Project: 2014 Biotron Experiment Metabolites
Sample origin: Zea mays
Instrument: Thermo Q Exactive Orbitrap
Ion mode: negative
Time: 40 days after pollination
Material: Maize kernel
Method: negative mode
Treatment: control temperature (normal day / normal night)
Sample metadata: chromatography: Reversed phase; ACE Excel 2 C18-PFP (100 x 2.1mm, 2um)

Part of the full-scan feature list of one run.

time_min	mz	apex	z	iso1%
12.22	91.0031	9.0e6	-	-
12.27	309.1706	4.4e5	1	21
12.27	444.9716	3.3e5	1	10
12.38	164.9569	4.9e5	-	-
12.43	91.0031	9.1e6	-	-
12.43	595.2881	1.2e6	1	28
12.44	407.0410	3.1e6	1	19
12.54	313.2386	4.4e5	1	17
12.61	309.1706	3.6e5	1	17
12.69	191.1077	4.2e5	1	14
12.72	239.1289	5.6e5	1	14
12.75	164.9568	4.3e5	-	-
12.78	311.1862	3.3e5	1	20
12.78	91.0031	8.9e6	-	-
12.80	265.1481	4.8e6	1	14
12.80	333.1350	5.2e5	1	15
12.83	723.3811	1.2e6	1	37
12.84	562.3149	1.1e6	1	29
12.85	91.0031	8.4e6	-	-
12.86	269.1308	9.8e5	1	14
12.86	293.1753	7.3e6	1	19
12.86	361.1636	7.7e5	1	20
12.87	91.0031	8.7e6	-	-
12.89	315.2541	1.5e6	1	20
12.92	494.9692	3.8e5	1	12
12.94	91.0031	8.6e6	-	-
12.97	297.1526	3.1e5	-	-
12.99	476.2788	1.3e6	1	25
13.02	723.3811	1.2e6	1	36
13.06	315.2540	1.5e6	1	21
13.15	476.2789	2.4e6	1	26
13.15	544.2648	4.2e5	1	29
13.18	507.2731	9.2e5	1	25
13.20	311.2226	1.0e6	1	19
13.22	309.1744	1.1e6	1	17
13.27	224.0926	2.7e6	1	13
13.34	632.3179	1.7e6	1	30
13.35	564.3312	1.0e7	1	30
13.35	700.3043	5.0e5	1	36
13.36	91.0032	8.0e6	-	-
13.38	353.2005	5.8e5	1	20
13.39	91.0031	8.6e6	-	-
13.39	194.0818	7.6e6	1	11
13.45	285.2067	3.6e5	1	17
13.46	96.9692	4.1e5	-	-
13.54	311.1680	7.1e5	1	19
13.56	91.0031	8.3e6	-	-
13.57	452.2783	9.2e5	1	22
13.60	91.0031	8.3e6	-	-
13.62	483.2734	1.0e6	1	25
13.64	277.1438	6.9e5	1	17
13.67	229.0090	1.1e6	1	10
13.67	561.3267	3.6e5	1	33
13.71	295.2271	8.2e5	1	18
13.71	433.2365	5.2e5	1	24
13.81	313.2386	3.6e5	1	20
13.84	540.3298	3.5e6	1	27
13.84	608.3169	6.1e5	1	28
13.87	91.0031	8.4e6	-	-
13.89	409.0365	3.1e6	1	18
13.90	293.1788	3.0e6	1	14
13.96	311.2226	5.9e5	1	23
14.01	91.0031	8.2e6	-	-
14.04	566.3457	3.9e5	1	31
14.08	91.0031	8.0e6	-	-
14.08	221.1547	4.3e6	1	16
14.10	91.0031	7.7e6	-	-
14.11	325.1838	8.2e5	-	-
14.13	91.0031	7.8e6	-	-
14.21	91.0031	7.9e6	-	-
14.29	337.2054	4.8e5	1	18
14.30	91.0031	7.8e6	-	-
14.32	233.1544	5.5e5	1	15
14.32	339.1991	5.1e5	-	-
14.37	91.0031	7.3e6	-	-
14.39	91.0031	7.5e6	-	-
14.50	985.6100	3.7e6	1	60
14.52	987.6161	7.5e5	-	-
14.55	91.0031	7.6e6	-	-
14.59	91.0031	7.4e6	-	-
14.66	91.0031	7.3e6	-	-
14.72	91.0032	6.9e6	-	-
14.72	295.2271	8.6e5	1	20
14.76	91.0031	7.3e6	-	-
14.77	447.2525	4.9e5	1	26
14.78	91.0032	7.2e6	-	-
14.81	91.0031	7.3e6	1	2
14.92	835.5244	6.3e5	-	-
14.96	833.5163	4.5e6	1	52
14.97	311.2017	8.6e5	1	24
15.08	901.5048	4.9e5	-	-
15.10	91.0031	6.7e6	-	-
15.16	959.5975	4.4e5	1	58
15.25	269.2120	3.3e5	1	18
15.26	91.0031	6.7e6	-	-
15.28	91.0031	6.7e6	-	-
15.35	250.1445	6.1e5	1	14
15.42	961.6097	1.4e6	1	56
15.47	91.0031	6.5e6	-	-
15.51	91.0031	6.2e6	-	-
15.53	295.2271	4.0e5	1	21
15.60	91.0031	6.4e6	-	-
15.62	277.2169	3.8e5	1	19
15.68	91.0031	6.2e6	-	-
15.79	91.0032	5.9e6	-	-
15.80	91.0031	6.2e6	-	-
15.82	91.0031	6.2e6	-	-
15.93	91.0031	6.0e6	-	-
15.94	745.5036	5.7e5	-	-
16.06	91.0031	6.0e6	-	-
16.09	91.0031	5.9e6	-	-
16.14	91.0031	6.0e6	-	-
16.32	91.0031	5.9e6	-	-
16.36	91.0031	5.9e6	-	-
16.38	533.1821	5.0e5	1	30
16.40	279.2330	3.4e6	1	20
16.40	347.2194	8.0e5	1	24
16.40	415.2082	6.1e5	1	22
16.42	325.2381	3.8e5	1	22
16.42	112.9854	2.2e7	1	2
16.42	91.0031	5.9e6	-	-
16.42	129.9757	3.9e5	-	-
16.43	248.9601	2.0e6	-	-
16.43	316.9478	8.3e5	1	7
16.47	91.0031	5.7e6	-	-
16.59	91.0031	6.1e6	-	-
16.62	786.5748	1.3e6	1	45
16.66	91.0031	6.7e6	-	-
16.72	803.5636	6.6e5	-	-
16.80	91.0031	7.5e6	-	-
16.80	132.8678	3.9e5	-	-
16.82	91.0031	7.7e6	1	2
16.88	807.4996	4.7e5	-	-
16.89	738.5065	7.1e6	1	48
16.89	806.4939	1.0e6	-	-
16.99	157.0115	3.3e5	1	6
17.00	91.0031	7.7e6	1	2
17.02	131.0362	1.3e7	1	6
17.02	110.0357	4.8e6	-	-
17.02	122.0359	4.5e6	1	5
17.02	107.0360	4.2e6	1	4
17.02	108.0201	3.2e6	1	4
17.02	133.0520	2.1e6	1	6
17.02	121.0281	1.9e6	-	-
17.02	158.0471	1.8e6	1	7
17.02	170.0472	1.5e6	1	8
17.02	147.0310	1.3e6	1	6
17.02	172.0625	1.2e6	1	8
17.02	149.0468	1.1e6	1	5
17.02	159.0312	1.1e6	-	-
17.02	135.0313	1.0e6	-	-
17.02	161.0466	1.0e6	1	5
17.02	171.9336	9.7e5	-	-
17.02	127.9440	8.7e5	-	-
17.02	146.0359	8.7e5	1	8
17.02	184.0624	8.5e5	1	9
17.02	132.0312	8.1e5	-	-
17.02	146.0471	7.9e5	-	-
17.02	108.9492	7.1e5	-	-
17.02	136.0516	6.5e5	-	-
17.02	124.0152	6.4e5	-	-
17.02	123.0312	6.3e5	-	-
17.02	80.0248	6.0e5	-	-
17.02	99.0197	5.9e5	-	-
17.02	173.0465	5.6e5	-	-
17.02	160.0625	5.1e5	-	-
17.02	196.0625	5.0e5	-	-
17.02	133.0156	4.9e5	-	-
17.02	174.0417	4.9e5	-	-
17.02	93.0202	4.8e5	-	-
17.02	171.0675	4.5e5	1	10
17.02	190.9280	4.5e5	-	-
17.02	146.9385	4.3e5	-	-
17.02	197.0577	4.0e5	-	-
17.02	183.0422	4.0e5	-	-
17.02	188.0575	3.6e5	-	-
17.02	160.0389	3.5e5	-	-
17.02	138.0308	3.1e5	-	-
17.03	116.0253	1.3e7	1	7
17.03	106.0407	9.5e6	1	5
17.03	117.0205	7.2e6	1	5
17.03	141.0206	3.7e6	1	8
17.03	145.0517	3.4e6	1	7
17.03	120.0203	3.0e6	-	-
17.03	143.0361	2.7e6	1	7
17.03	155.0361	2.6e6	1	8
17.03	157.0516	2.5e6	1	8
17.03	144.0441	2.4e6	1	6
17.03	104.0252	2.3e6	1	5
17.03	134.0360	2.2e6	1	5
17.03	118.0046	1.8e6	1	5
17.03	130.0283	1.7e6	-	-
17.03	132.0201	1.7e6	1	7
17.03	156.0314	1.6e6	1	8
17.03	142.0157	1.4e6	1	7
17.03	119.0362	1.4e6	-	-
17.03	120.0566	1.3e6	1	7
17.03	107.0248	1.3e6	1	5
17.03	128.0128	1.2e6	1	8
17.03	95.0247	9.9e5	1	5
17.03	152.9391	9.5e5	-	-
17.03	182.0471	9.5e5	1	8
17.03	132.0565	9.4e5	1	9
17.03	169.0516	8.6e5	-	-
17.03	144.0203	8.3e5	-	-
17.03	168.0315	8.2e5	-	-
17.03	159.0674	7.9e5	1	10
17.03	104.0126	7.4e5	-	-
17.03	167.9391	7.2e5	1	11
17.03	107.0123	7.0e5	-	-
17.03	148.9446	6.7e5	-	-
17.03	121.0518	6.6e5	-	-
17.03	144.0313	6.1e5	-	-
17.03	124.0516	5.9e5	-	-
17.03	193.9421	5.7e5	-	-
17.03	158.0359	5.6e5	-	-
17.03	145.0155	5.4e5	-	-
17.03	150.0307	5.1e5	-	-
17.03	158.0594	5.1e5	-	-
17.03	169.0390	4.9e5	-	-
17.03	147.0674	4.4e5	-	-
17.03	212.9368	4.4e5	-	-
17.03	94.0042	4.4e5	-	-
17.03	129.0208	4.2e5	-	-
17.03	148.0514	4.0e5	-	-
17.03	183.0546	4.0e5	-	-
17.03	166.0158	3.9e5	-	-
17.03	181.0517	3.8e5	-	-
17.03	149.9524	3.6e5	-	-
17.03	183.9340	3.5e5	-	-
17.03	171.0310	3.4e5	-	-
17.03	121.0408	3.4e5	-	-
17.03	125.0354	3.3e5	-	-
17.03	83.0245	1.5e7	1	3
17.03	92.0250	9.1e6	1	4
17.03	90.0093	7.8e6	1	4
17.03	118.0411	5.6e6	-	-
17.03	130.0410	4.0e6	1	8
17.03	103.0173	2.9e6	-	-
17.03	129.0332	2.0e6	1	7
17.03	142.0410	1.4e6	-	-
17.03	167.0360	7.3e5	1	11
17.03	154.0285	6.9e5	-	-
17.03	168.0439	5.3e5	-	-
17.03	109.0040	5.0e5	-	-
17.03	134.0596	4.0e5	-	-
17.03	133.0280	4.0e5	-	-
17.03	180.0313	3.5e5	-	-
17.03	165.0204	3.3e5	-	-
17.04	105.0330	2.5e6	-	-
17.04	93.0089	1.9e6	1	4
17.04	114.0097	1.9e6	1	9
17.04	119.0489	1.8e6	-	-
17.04	128.0254	1.4e6	1	8
17.04	144.0564	7.0e5	1	11
17.04	143.0486	4.8e5	-	-
17.04	108.0565	4.4e5	-	-
17.04	156.0439	4.1e5	-	-
17.04	124.0277	1.0e6	-	-
17.05	94.0406	3.4e5	-	-
17.05	142.0282	7.8e5	-	-
17.05	79.0170	6.1e5	-	-
17.05	82.0166	4.1e5	-	-
17.05	96.0325	3.5e5	-	-
17.06	120.0441	8.9e5	1	6
17.06	88.0062	4.8e5	-	-
17.06	119.0443	3.5e5	-	-
17.06	105.0455	3.3e5	-	-
17.06	93.0327	3.3e5	-	-
17.06	91.0296	1.8e6	-	-
17.06	115.0300	1.2e6	-	-
17.08	114.0097	1.6e6	-	-
17.08	80.9163	6.2e5	-	-
17.08	78.9182	5.7e5	-	-
17.08	117.0457	3.3e5	-	-
17.09	85.0037	4.0e5	-	-
17.10	80.0010	6.4e5	-	-
17.10	109.9337	3.2e5	-	-
17.10	90.0092	6.5e6	-	-
17.10	79.0295	9.4e5	-	-
17.10	127.0176	6.5e5	-	-
17.11	154.0408	3.9e5	1	12
17.11	140.0252	1.3e6	-	-
17.11	111.0199	4.2e5	-	-
17.12	121.0042	4.4e5	-	-
17.12	89.0140	4.9e6	1	6
17.12	117.0331	1.4e6	1	9
17.12	102.0095	1.0e6	1	6
17.13	114.0097	2.1e6	-	-
17.13	113.0144	9.4e5	1	7
17.13	127.0175	6.8e5	1	8
17.13	78.0217	5.9e5	-	-
17.13	102.0220	5.3e5	-	-
17.13	133.9448	3.4e5	-	-
17.16	88.0062	9.0e5	-	-
17.21	127.0175	5.2e5	-	-
17.25	89.0140	3.4e6	-	-
17.25	114.0097	1.2e6	-	-
17.26	127.0176	5.3e5	-	-
17.31	90.0093	3.3e6	-	-
17.31	114.0097	1.2e6	-	-
17.31	127.0176	5.0e5	-	-
17.31	89.0140	3.0e6	-	-
17.36	114.0097	9.9e5	-	-
17.36	127.0176	4.6e5	-	-
